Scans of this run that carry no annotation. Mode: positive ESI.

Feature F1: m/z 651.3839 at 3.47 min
210.1315=16%;
211.1339=3%;
232.1159=4%;
265.0923=7%;
279.1069=3%;
297.1187=8%;
365.1486=10%;
379.1644=12%;
397.1767=20%;
398.1784=5%;
411.1919=19%;
412.1943=4%;
492.2542=14%;
524.2805=11%;
619.3557=22%;
620.3595=9%;
648.3866=4%;
651.3826=100%

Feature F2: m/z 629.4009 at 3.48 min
100.0830=2%;
166.0649=2%;
182.1345=1%;
210.1315=100%;
211.1350=14%;
212.1368=1%;
224.1491=4%;
248.1116=4%;
253.0911=1%;
362.1873=5%;
380.1978=2%;
394.2137=4%;
489.2904=3%;
521.3154=1%;
602.3772=4%

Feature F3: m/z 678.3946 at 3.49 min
140.9929=6%;
210.1317=12%;
224.1494=9%;
228.1430=7%;
255.0699=35%;
256.0724=6%;
355.2511=8%;
368.1603=40%;
369.1612=7%;
377.2353=5%;
495.2633=18%;
538.3807=6%;
619.3560=5%;
632.3878=43%;
633.3907=17%;
637.3685=15%;
638.3677=7%;
678.3942=100%

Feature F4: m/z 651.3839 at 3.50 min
210.1314=23%;
255.0699=3%;
265.0920=5%;
297.1186=7%;
365.1498=17%;
379.1643=7%;
397.1759=27%;
398.1819=5%;
411.1940=10%;
492.2546=13%;
493.2554=3%;
524.2803=11%;
525.2834=4%;
619.3555=23%;
620.3629=9%;
648.3856=7%;
649.3854=3%;
651.3827=100%

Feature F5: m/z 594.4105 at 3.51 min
152.0484=2%;
167.0728=2%;
168.0794=1%;
210.1315=100%;
211.1346=14%;
212.1385=1%;
224.1484=10%;
225.1510=2%;
240.1447=2%

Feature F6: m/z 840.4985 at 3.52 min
116.0441=12%;
128.0816=11%;
156.0795=47%;
182.0985=8%;
213.1427=26%;
243.1561=13%;
270.1932=33%;
331.1390=7%;
359.1334=25%;
397.2993=100%;
398.3026=25%;
444.1903=71%;
445.1929=18%;
482.3562=12%;
571.2934=41%;
572.2963=15%;
598.3300=9%;
840.4971=26%

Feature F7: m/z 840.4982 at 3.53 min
100.0831=8%;
116.0436=16%;
128.0817=13%;
156.0797=50%;
182.0981=10%;
213.1427=30%;
243.1555=18%;
270.1937=32%;
359.1344=29%;
397.2998=100%;
398.3030=28%;
444.1905=72%;
445.1939=20%;
482.3547=12%;
571.2936=41%;
572.2963=14%;
598.3310=9%;
840.4973=26%

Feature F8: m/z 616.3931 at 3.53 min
100.0828=2%;
210.1322=6%;
211.1353=1%;
224.1478=10%;
225.1520=5%;
232.1153=3%;
262.1279=28%;
263.1311=4%;
362.1871=3%;
376.2024=55%;
377.2063=14%;
378.2097=2%;
379.1659=3%;
477.9871=1%;
489.2907=21%;
490.2936=5%;
540.0018=2%;
616.3927=100%

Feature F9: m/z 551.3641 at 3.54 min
86.0651=2%;
155.0454=39%;
156.0484=3%;
164.0471=3%;
168.0786=23%;
169.0824=2%;
182.0589=6%;
200.1464=5%;
228.1437=5%;
250.1270=39%;
251.1302=6%;
268.1385=33%;
269.1411=4%;
281.1710=4%;
395.2448=19%;
396.2485=4%;
437.2933=7%;
551.3633=100%

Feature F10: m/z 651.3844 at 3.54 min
210.1318=31%;
224.1463=9%;
297.1206=13%;
365.1495=12%;
376.1664=5%;
379.1646=13%;
397.1777=13%;
411.1945=17%;
492.2550=9%;
524.2814=10%;
602.3758=6%;
616.3528=7%;
619.3538=23%;
620.3585=7%;
648.3798=20%;
649.3929=12%;
649.4490=77%;
651.3826=100%

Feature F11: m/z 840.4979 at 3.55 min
116.0436=17%;
128.0813=13%;
156.0796=45%;
182.0980=9%;
213.1426=25%;
243.1558=16%;
270.1934=34%;
331.1385=8%;
359.1344=28%;
397.2996=100%;
398.3025=26%;
444.1902=68%;
445.1936=19%;
482.3552=12%;
571.2934=40%;
572.2959=13%;
598.3307=9%;
840.4966=25%

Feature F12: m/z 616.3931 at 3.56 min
210.1315=5%;
211.1346=1%;
224.1488=3%;
225.1516=2%;
232.1155=2%;
250.1266=1%;
262.1279=28%;
263.1321=4%;
362.1862=2%;
376.2024=58%;
377.2061=13%;
378.2094=2%;
489.2902=23%;
490.2935=6%;
491.2946=1%;
502.3217=1%;
540.0048=1%;
616.3929=100%

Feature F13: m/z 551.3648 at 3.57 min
154.0617=2%;
155.0455=37%;
157.1002=3%;
164.0473=4%;
168.0785=26%;
169.0816=2%;
182.0590=6%;
200.1469=5%;
228.1436=6%;
250.1272=42%;
251.1309=5%;
268.1390=37%;
269.1422=6%;
281.1723=3%;
395.2447=19%;
396.2484=4%;
437.2930=8%;
551.3643=100%

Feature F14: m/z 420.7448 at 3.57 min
100.0831=100%;
101.0863=8%;
116.0438=28%;
121.0387=21%;
126.9960=8%;
137.1082=16%;
150.0695=6%;
154.0461=5%;
182.0442=43%;
201.1051=12%;
243.1556=15%;
270.1937=17%;
331.1375=38%;
332.1415=5%;
355.2505=8%;
359.1341=24%;
397.2989=21%;
398.3033=6%

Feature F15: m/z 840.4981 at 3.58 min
100.0832=9%;
116.0439=17%;
128.0816=14%;
156.0797=48%;
182.0980=10%;
213.1428=25%;
243.1559=17%;
270.1937=34%;
331.1386=9%;
359.1348=29%;
397.2997=100%;
398.3033=25%;
444.1906=71%;
445.1939=18%;
482.3554=12%;
571.2939=40%;
572.2969=14%;
840.4979=24%

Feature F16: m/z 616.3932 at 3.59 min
197.0591=1%;
210.1318=4%;
211.1351=1%;
232.1152=2%;
250.1267=1%;
262.1279=27%;
263.1313=4%;
310.1525=1%;
320.1365=1%;
362.1859=2%;
376.2022=58%;
377.2060=13%;
378.2101=2%;
489.2903=22%;
490.2934=7%;
491.2972=1%;
502.3228=2%;
616.3929=100%

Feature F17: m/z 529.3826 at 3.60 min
86.0653=50%;
87.0683=3%;
97.0719=1%;
100.0828=10%;
157.0998=2%;
200.1464=100%;
201.1500=12%;
202.1519=1%;
228.1434=90%;
229.1472=12%;
230.1479=1%

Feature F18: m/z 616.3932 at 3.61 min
210.1317=4%;
211.1355=1%;
232.1150=2%;
250.1266=1%;
262.1278=28%;
263.1310=4%;
310.1513=1%;
320.1375=1%;
362.1840=1%;
376.2022=58%;
377.2058=13%;
378.2097=2%;
489.2903=22%;
490.2932=6%;
491.2946=1%;
502.3217=1%;
503.3206=1%;
616.3928=100%

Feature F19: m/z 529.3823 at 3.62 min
86.0653=47%;
87.0682=3%;
100.0831=23%;
101.0876=2%;
157.1006=3%;
200.1464=100%;
201.1501=12%;
228.1433=93%;
229.1469=12%;
230.1489=1%

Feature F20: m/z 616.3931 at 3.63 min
180.1191=1%;
197.0595=1%;
210.1317=4%;
232.1153=2%;
250.1262=1%;
262.1279=32%;
263.1313=4%;
320.1380=1%;
362.1859=2%;
376.2023=67%;
377.2061=15%;
378.2092=2%;
489.2908=22%;
490.2936=7%;
491.2962=1%;
502.3217=2%;
503.3156=1%;
616.3929=100%

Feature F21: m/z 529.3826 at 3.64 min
86.0652=48%;
87.0683=3%;
97.0715=1%;
100.0830=26%;
101.0866=2%;
125.0713=1%;
157.1001=2%;
200.1463=100%;
201.1498=11%;
202.1522=2%;
214.1630=2%;
228.1432=88%;
229.1472=12%;
230.1498=1%

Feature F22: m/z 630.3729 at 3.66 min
138.1036=4%;
210.1315=20%;
211.1343=6%;
232.1145=4%;
246.0953=6%;
253.0548=15%;
276.1089=4%;
366.1446=23%;
367.1503=4%;
377.2327=5%;
390.1831=9%;
392.1976=6%;
392.2333=4%;
477.2893=8%;
493.2502=16%;
494.2546=4%;
503.2698=4%;
630.3726=100%

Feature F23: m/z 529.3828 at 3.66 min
86.0651=29%;
87.0679=2%;
97.0723=2%;
100.0829=66%;
101.0865=7%;
125.0686=1%;
157.1012=2%;
200.1465=97%;
201.1493=15%;
210.1309=1%;
214.1632=5%;
228.1433=100%;
229.1456=12%;
230.1480=2%;
242.1575=3%

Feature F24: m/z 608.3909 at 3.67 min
100.0836=2%;
112.0121=2%;
152.0480=2%;
156.1157=2%;
167.0729=2%;
168.0793=1%;
196.1505=1%;
210.0972=2%;
210.1314=100%;
211.1346=14%;
212.1363=1%;
224.1485=6%;
312.1692=1%;
337.2044=2%;
355.2496=1%;
605.4233=12%;
606.4263=5%

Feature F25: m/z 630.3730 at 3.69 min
138.1038=5%;
210.1315=54%;
211.1349=23%;
232.1147=5%;
246.0960=6%;
253.0548=14%;
366.1445=23%;
367.1489=4%;
377.2334=5%;
390.1820=8%;
392.1975=7%;
422.1105=7%;
477.2877=8%;
493.2497=16%;
494.2532=4%;
503.2701=5%;
593.1133=5%;
630.3725=100%

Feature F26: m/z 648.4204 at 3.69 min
210.1307=5%;
232.1174=2%;
253.0905=2%;
262.1284=19%;
263.1308=3%;
294.1566=5%;
366.1808=3%;
376.2026=19%;
377.2061=4%;
408.2298=18%;
409.2329=5%;
489.2901=9%;
490.2930=3%;
521.3179=10%;
522.3190=3%;
616.3926=7%;
617.3961=3%;
648.4194=100%

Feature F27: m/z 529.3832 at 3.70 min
86.0660=11%;
100.0828=100%;
101.0871=6%;
102.0621=3%;
142.1003=4%;
146.0577=10%;
146.0946=3%;
157.1008=4%;
198.0920=5%;
200.1463=79%;
201.1493=15%;
210.1302=3%;
214.1618=16%;
224.1511=3%;
228.1429=74%;
229.1458=7%;
242.1578=15%;
400.3338=4%

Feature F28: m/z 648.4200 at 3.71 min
210.1319=4%;
232.1147=2%;
253.0903=3%;
262.1281=22%;
263.1312=4%;
294.1559=5%;
366.1801=4%;
376.2025=21%;
377.2065=5%;
408.2297=21%;
409.2332=4%;
489.2901=11%;
490.2935=3%;
521.3174=12%;
522.3210=4%;
616.3925=8%;
617.3942=3%;
648.4196=100%

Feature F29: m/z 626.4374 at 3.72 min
152.0479=1%;
156.1156=2%;
167.0734=1%;
168.0805=1%;
210.1315=100%;
211.1351=14%;
212.1373=1%;
224.1480=1%;
240.1446=3%;
326.1863=1%;
355.2516=1%;
366.1453=2%;
385.2622=2%;
422.1106=1%;
493.2477=1%;
541.0049=1%;
623.0314=13%;
624.0332=4%

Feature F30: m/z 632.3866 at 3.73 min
138.1035=6%;
210.1315=19%;
211.1355=6%;
224.1491=5%;
232.1158=5%;
246.0953=7%;
253.0540=12%;
276.1087=5%;
366.1438=19%;
390.1803=7%;
392.1989=10%;
422.1108=8%;
424.1085=5%;
477.2887=8%;
493.2489=17%;
593.1146=5%;
630.3722=100%;
632.3870=70%

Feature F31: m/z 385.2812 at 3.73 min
98.0290=2%;
107.0564=2%;
109.0719=2%;
116.0439=4%;
157.0771=1%;
240.1448=5%;
268.2495=4%;
385.2850=100%

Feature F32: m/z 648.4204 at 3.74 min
210.1315=5%;
232.1148=2%;
253.0906=3%;
262.1279=23%;
263.1313=4%;
294.1563=5%;
366.1802=4%;
376.2023=25%;
377.2064=6%;
408.2300=22%;
409.2331=5%;
489.2909=11%;
490.2936=3%;
521.3178=12%;
522.3198=3%;
616.3931=9%;
617.3951=3%;
648.4201=100%

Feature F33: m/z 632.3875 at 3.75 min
138.1038=5%;
210.1311=27%;
211.1358=10%;
224.1483=7%;
239.0378=7%;
246.0959=12%;
253.0553=7%;
366.1439=16%;
392.1982=15%;
422.1110=17%;
424.1081=8%;
472.2746=6%;
493.2478=13%;
519.3017=7%;
593.1158=8%;
595.1121=6%;
630.3727=85%;
632.3868=100%

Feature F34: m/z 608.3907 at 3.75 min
96.0152=2%;
100.0832=6%;
112.0120=2%;
156.1162=2%;
180.0269=2%;
196.1511=4%;
198.0397=7%;
210.0957=5%;
210.1315=100%;
211.1347=14%;
212.0575=5%;
224.1125=3%;
224.1487=24%;
225.1504=3%;
312.1696=3%;
337.2023=6%;
355.2503=4%;
578.3798=3%

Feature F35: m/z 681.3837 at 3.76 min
182.1352=1%;
210.1310=4%;
211.1343=1%;
222.1345=1%;
224.1483=1%;
251.1096=3%;
279.1451=3%;
411.2103=1%;
425.2082=20%;
426.2131=5%;
429.2249=1%;
507.2903=6%;
508.2908=2%;
616.3943=3%;
632.3659=2%;
678.3870=1%;
679.3796=1%;
681.3830=100%

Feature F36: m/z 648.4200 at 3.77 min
210.1316=5%;
253.0908=3%;
262.1281=24%;
263.1311=3%;
294.1563=5%;
366.1810=3%;
376.2024=24%;
377.2069=5%;
408.2299=22%;
409.2336=5%;
489.2907=12%;
490.2947=3%;
493.2849=2%;
521.3171=12%;
522.3202=4%;
616.3929=9%;
617.3961=3%;
648.4199=100%

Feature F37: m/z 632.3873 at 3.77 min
100.0828=3%;
156.1159=4%;
206.0996=5%;
210.1316=18%;
211.1351=10%;
212.1376=4%;
224.1482=9%;
239.0386=4%;
246.0953=10%;
366.1428=8%;
368.1586=4%;
392.1980=15%;
393.2010=4%;
472.2746=5%;
493.2497=5%;
519.3024=5%;
630.3723=43%;
632.3876=100%

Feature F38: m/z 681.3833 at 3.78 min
156.1156=1%;
210.1318=4%;
222.1302=1%;
224.1486=1%;
251.1090=2%;
279.1461=2%;
425.2097=17%;
426.2116=4%;
427.2085=1%;
507.2899=6%;
508.2930=2%;
616.3943=4%;
618.3699=1%;
632.3587=3%;
633.3666=1%;
648.3254=1%;
678.3904=1%;
681.3838=100%

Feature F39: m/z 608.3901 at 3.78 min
84.9963=2%;
96.0149=4%;
100.0829=7%;
142.0986=3%;
156.1158=2%;
182.0973=2%;
196.1508=7%;
210.0947=7%;
210.1315=100%;
211.1351=12%;
224.1111=5%;
224.1483=30%;
225.1515=3%;
312.1684=2%;
337.2017=9%;
338.2058=2%;
355.2503=7%;
578.3802=4%

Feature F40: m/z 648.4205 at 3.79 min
210.1319=5%;
253.0906=3%;
262.1280=25%;
263.1308=4%;
294.1562=5%;
362.1864=2%;
366.1812=4%;
376.2025=25%;
377.2068=6%;
408.2299=22%;
409.2331=5%;
489.2904=12%;
490.2936=3%;
521.3179=12%;
522.3210=4%;
616.3929=9%;
617.3951=3%;
648.4202=100%

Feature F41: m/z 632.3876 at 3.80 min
156.1164=3%;
206.0989=3%;
210.1315=13%;
211.1351=7%;
212.1384=3%;
224.1484=7%;
246.0951=12%;
246.1327=3%;
355.2502=3%;
366.1448=5%;
368.1612=3%;
392.1980=12%;
393.1990=3%;
472.2762=5%;
493.2492=4%;
519.3040=5%;
630.3730=33%;
632.3876=100%

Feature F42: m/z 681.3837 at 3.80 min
156.1167=2%;
210.1313=6%;
224.1504=2%;
251.1118=2%;
279.1444=2%;
365.1823=2%;
411.2100=3%;
425.2077=20%;
426.2114=5%;
507.2912=6%;
508.2918=2%;
616.3957=5%;
618.3793=2%;
632.3605=4%;
633.3566=2%;
678.3979=2%;
679.3918=2%;
681.3829=100%

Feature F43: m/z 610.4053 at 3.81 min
96.0149=5%;
100.0832=7%;
114.0274=2%;
142.0983=2%;
156.1172=5%;
182.0970=3%;
196.1509=10%;
210.0954=9%;
210.1314=100%;
211.1350=14%;
224.1117=7%;
224.1480=35%;
225.1518=5%;
312.1694=5%;
337.2025=13%;
338.2063=3%;
355.2512=12%;
578.3821=5%

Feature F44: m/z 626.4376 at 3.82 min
156.1158=2%;
167.0732=1%;
210.1314=100%;
211.1348=13%;
212.1376=1%;
224.1483=5%;
240.1442=3%;
385.2618=1%;
541.0081=1%;
623.0321=10%;
624.0332=3%

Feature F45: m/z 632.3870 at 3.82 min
142.0988=4%;
156.1155=4%;
206.1001=3%;
210.1315=8%;
211.1345=4%;
224.1478=6%;
246.0956=12%;
263.1239=3%;
278.1224=3%;
355.2499=3%;
368.1607=4%;
392.1986=11%;
393.2013=3%;
472.2752=5%;
495.2631=3%;
519.3008=5%;
630.3727=12%;
632.3878=100%

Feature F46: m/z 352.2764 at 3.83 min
83.0549=20%;
93.0396=7%;
95.0562=13%;
97.0720=10%;
98.0300=93%;
99.0340=8%;
107.0579=10%;
109.0738=27%;
111.0543=6%;
111.0891=32%;
116.0434=100%;
117.0470=15%;
121.0745=7%;
123.0892=13%;
135.0907=16%;
149.1093=11%;
163.1255=26%;
352.2770=65%

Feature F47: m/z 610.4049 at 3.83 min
84.9973=3%;
96.0147=8%;
100.0826=12%;
142.0979=4%;
156.1171=5%;
196.1514=14%;
199.0786=4%;
210.0946=11%;
210.1316=100%;
211.1355=11%;
224.1117=9%;
224.1483=39%;
225.1509=8%;
312.1694=9%;
337.2026=17%;
338.2052=4%;
355.2510=11%;
578.3790=7%

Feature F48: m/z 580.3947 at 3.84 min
98.0308=39%;
100.0831=27%;
146.0934=23%;
212.1107=36%;
222.1331=13%;
224.1482=55%;
240.1446=11%;
283.1895=100%;
284.1929=17%;
311.1865=41%;
323.2233=15%;
329.1965=11%;
407.2852=49%;
408.2877=16%;
435.2804=57%;
436.2834=13%;
453.2918=20%;
580.3948=35%

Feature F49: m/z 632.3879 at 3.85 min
86.0654=3%;
142.0988=5%;
156.1155=6%;
210.1312=9%;
224.1487=8%;
234.0975=5%;
246.0957=13%;
252.1087=3%;
278.1228=3%;
355.2512=3%;
368.1608=4%;
392.1974=15%;
422.1117=4%;
472.2736=6%;
519.2994=6%;
595.1290=4%;
630.3721=4%;
632.3868=100%

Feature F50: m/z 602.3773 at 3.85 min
142.0975=1%;
180.1174=1%;
210.1327=1%;
236.1095=2%;
244.1158=1%;
262.1278=13%;
263.1302=3%;
296.1355=2%;
351.1798=3%;
376.2017=27%;
377.2057=5%;
419.2063=1%;
429.2656=2%;
475.2740=100%;
476.2776=30%;
477.2782=5%;
516.3004=4%;
602.3765=94%

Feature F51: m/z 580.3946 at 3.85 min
98.0304=40%;
100.0829=26%;
116.0432=13%;
146.0939=24%;
194.1356=15%;
212.1108=36%;
222.1319=13%;
224.1479=43%;
283.1895=100%;
284.1935=18%;
311.1857=41%;
323.2231=16%;
407.2842=50%;
408.2873=13%;
435.2803=60%;
436.2853=15%;
453.2915=20%;
580.3940=29%

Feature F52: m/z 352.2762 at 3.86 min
69.0356=13%;
83.0545=32%;
95.0556=14%;
98.0309=88%;
99.0332=6%;
107.0571=23%;
109.0724=14%;
111.0533=8%;
111.0894=15%;
116.0436=100%;
121.0748=8%;
123.0908=15%;
125.0705=11%;
149.1100=10%;
163.1264=14%;
167.1205=10%;
237.2076=6%;
352.2759=59%

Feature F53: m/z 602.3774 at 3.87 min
180.1178=1%;
224.1488=2%;
236.1100=2%;
254.1226=2%;
257.1599=1%;
262.1274=13%;
263.1299=2%;
296.1340=2%;
351.1800=3%;
376.2029=26%;
377.2063=7%;
475.2742=100%;
476.2773=29%;
477.2808=5%;
478.2844=1%;
516.3027=4%;
517.3043=1%;
602.3772=89%

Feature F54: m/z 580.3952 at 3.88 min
98.0307=33%;
100.0829=24%;
146.0943=21%;
194.1352=13%;
212.1111=34%;
222.1324=9%;
224.1482=43%;
283.1893=100%;
284.1930=16%;
311.1853=37%;
323.2233=15%;
329.1969=9%;
407.2852=47%;
408.2863=16%;
435.2803=49%;
436.2835=9%;
453.2908=20%;
580.3945=27%

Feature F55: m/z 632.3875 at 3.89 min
142.0992=10%;
156.1166=10%;
210.1317=21%;
211.1341=9%;
224.1483=8%;
232.1166=5%;
234.0977=9%;
239.0741=7%;
241.0563=6%;
246.0956=8%;
352.1630=8%;
368.1603=7%;
392.1949=8%;
422.1129=11%;
495.2641=6%;
595.1287=6%;
630.3724=11%;
632.3871=100%

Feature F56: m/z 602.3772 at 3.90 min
100.0831=1%;
150.0302=1%;
224.1481=2%;
236.1096=2%;
257.1627=1%;
262.1280=13%;
263.1303=2%;
296.1363=2%;
351.1803=4%;
376.2023=26%;
377.2064=5%;
419.2078=2%;
429.2667=2%;
475.2740=100%;
476.2778=27%;
477.2806=5%;
516.3022=4%;
602.3770=88%

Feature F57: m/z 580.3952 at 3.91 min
98.0304=34%;
100.0829=23%;
116.0434=12%;
146.0942=19%;
212.1116=39%;
224.1485=59%;
225.1519=12%;
283.1901=100%;
284.1928=20%;
311.1860=44%;
323.2227=17%;
329.1969=12%;
407.2851=52%;
408.2871=13%;
435.2807=56%;
436.2842=14%;
453.2911=20%;
580.3932=27%

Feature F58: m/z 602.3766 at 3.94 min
84.9967=9%;
100.0822=9%;
142.0987=14%;
199.0772=8%;
210.1334=10%;
224.1450=9%;
257.1596=7%;
262.1286=7%;
280.1391=5%;
326.1870=9%;
327.1924=6%;
376.2022=23%;
401.2133=6%;
475.2753=100%;
476.2776=23%;
600.3252=19%;
600.8290=15%;
602.3786=75%

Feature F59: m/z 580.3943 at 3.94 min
98.0319=12%;
100.0829=7%;
105.0404=4%;
107.0589=3%;
156.1188=5%;
210.1301=18%;
211.1356=6%;
212.1094=4%;
222.1326=4%;
224.1482=100%;
225.1514=18%;
283.1915=14%;
311.1844=6%;
407.2868=7%;
435.2818=11%;
577.4160=11%;
578.3109=8%;
578.8146=8%

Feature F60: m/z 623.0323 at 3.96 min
210.1315=100%;
211.1345=10%;
289.9317=5%;
331.9439=9%;
351.9509=6%;
373.9567=3%;
393.9634=17%;
413.9709=10%;
415.9668=10%;
455.9832=15%;
457.9785=4%;
475.9894=16%;
477.9853=27%;
540.0039=71%;
541.0062=9%;
558.0156=23%;
620.4407=4%;
623.0315=82%

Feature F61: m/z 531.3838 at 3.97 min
86.0644=2%;
100.0825=2%;
156.1143=1%;
200.1473=1%;
210.1337=1%;
224.1485=1%;
279.1456=11%;
311.2793=1%;
363.1807=1%;
402.2855=1%;
412.2547=3%;
413.2619=1%;
414.2502=1%;
450.2435=1%;
494.2589=2%;
495.2062=2%;
497.2026=2%;
531.3842=100%

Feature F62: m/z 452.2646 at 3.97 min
102.0620=10%;
120.0754=29%;
348.2807=100%;
349.2849=27%;
362.2977=33%;
363.2996=7%;
380.3096=6%;
384.2592=95%;
385.2617=22%;
386.2569=23%;
398.2760=30%;
399.2776=8%;
400.2715=8%;
416.2853=15%;
420.2378=17%;
422.2348=15%;
434.2538=7%;
452.2672=8%

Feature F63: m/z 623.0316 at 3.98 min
210.1315=100%;
211.1351=9%;
287.9358=4%;
289.9315=5%;
331.9445=10%;
351.9510=7%;
373.9569=4%;
393.9640=19%;
413.9714=11%;
415.9664=12%;
455.9821=16%;
457.9796=5%;
475.9900=19%;
477.9858=30%;
540.0038=74%;
541.0070=8%;
558.0151=26%;
623.0312=88%

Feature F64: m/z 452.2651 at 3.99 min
88.0447=6%;
102.0619=5%;
120.0754=21%;
348.2810=32%;
349.2846=8%;
362.2991=10%;
384.2589=100%;
385.2626=25%;
386.2566=30%;
398.2753=31%;
399.2791=9%;
400.2730=10%;
416.2862=12%;
420.2359=14%;
422.2337=10%;
434.2534=5%;
436.2514=5%;
452.2637=7%

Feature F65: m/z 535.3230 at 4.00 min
110.9790=1%;
153.0276=1%;
156.1177=1%;
210.1285=1%;
279.1439=31%;
280.1472=6%;
311.2851=3%;
312.2877=1%;
363.1652=1%;
438.2715=2%;
439.2694=1%;
440.2693=1%;
491.3320=1%;
497.2792=1%;
531.3834=1%;
532.3887=12%;
533.3906=4%;
535.3218=100%

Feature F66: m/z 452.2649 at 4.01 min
88.0448=5%;
102.0623=4%;
120.0754=21%;
348.2808=17%;
349.2838=4%;
362.2981=6%;
384.2593=100%;
385.2626=25%;
386.2569=30%;
387.2594=5%;
398.2754=33%;
399.2784=9%;
400.2731=9%;
416.2862=9%;
420.2369=11%;
422.2344=8%;
434.2540=5%;
452.2648=5%

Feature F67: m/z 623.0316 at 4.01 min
210.1314=33%;
289.9332=5%;
291.9272=3%;
331.9436=9%;
351.9509=6%;
393.9632=15%;
413.9703=10%;
415.9662=11%;
455.9829=15%;
457.9787=4%;
475.9892=17%;
477.9858=29%;
478.9825=3%;
540.0040=79%;
541.0067=9%;
558.0139=26%;
623.0312=100%

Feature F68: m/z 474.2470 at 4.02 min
251.0326=3%;
307.0982=4%;
363.1628=3%;
402.2916=55%;
403.2950=13%;
404.2958=2%;
438.2690=100%;
439.2726=23%;
440.2679=27%;
441.2708=4%

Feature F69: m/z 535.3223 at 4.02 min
153.0281=1%;
243.1562=1%;
279.1439=33%;
280.1454=6%;
281.1492=1%;
311.2835=2%;
374.2245=1%;
392.1944=1%;
402.2963=1%;
438.2705=4%;
439.2751=2%;
440.2661=2%;
491.3300=1%;
492.3332=1%;
497.2750=1%;
532.3885=9%;
533.3940=2%;
535.3219=100%

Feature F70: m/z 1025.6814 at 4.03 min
210.1314=3%;
224.1488=4%;
248.1137=2%;
438.2683=1%;
446.2830=1%;
489.2903=1%;
602.3751=4%;
603.3781=1%;
646.4042=2%;
648.4207=1%;
649.4194=1%;
1021.6483=1%;
1022.6432=1%;
1023.6656=12%;
1025.6815=100%

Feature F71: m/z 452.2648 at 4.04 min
88.0449=5%;
102.0625=4%;
120.0753=20%;
348.2812=12%;
362.2982=4%;
384.2590=100%;
385.2625=25%;
386.2568=30%;
387.2589=4%;
398.2753=34%;
399.2788=8%;
400.2729=10%;
416.2859=9%;
420.2369=11%;
421.2401=3%;
422.2345=8%;
434.2529=5%;
452.2639=5%

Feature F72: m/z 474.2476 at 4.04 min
251.0317=2%;
307.0981=2%;
363.1639=1%;
402.2913=43%;
403.2952=10%;
404.2971=1%;
438.2690=100%;
439.2722=26%;
440.2666=31%;
441.2713=4%

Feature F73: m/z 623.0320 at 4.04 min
210.1312=8%;
289.9315=5%;
331.9437=8%;
351.9517=6%;
353.9471=4%;
393.9632=16%;
413.9702=10%;
415.9671=10%;
455.9831=15%;
457.9772=5%;
475.9899=17%;
477.9856=30%;
540.0036=79%;
541.0065=9%;
558.0143=26%;
623.0316=100%

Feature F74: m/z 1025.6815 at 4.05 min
210.1306=2%;
224.1487=3%;
225.1525=1%;
248.1112=1%;
362.1845=1%;
446.2843=1%;
489.2918=2%;
535.3198=1%;
602.3793=4%;
603.3810=1%;
646.4010=1%;
1021.6502=1%;
1022.6591=1%;
1023.6633=9%;
1025.6814=100%

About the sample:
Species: Moorena bouillonii
MS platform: impact HD
Extract: dichloromethane-methanol (2:1)
Latitude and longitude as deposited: 16.85 N, 112.35 E
Material: cyanobacterial biomass
Setting: Paracel Islands
Shrimp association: shrimp
Title: Moorena bouillonii extracts
Accession: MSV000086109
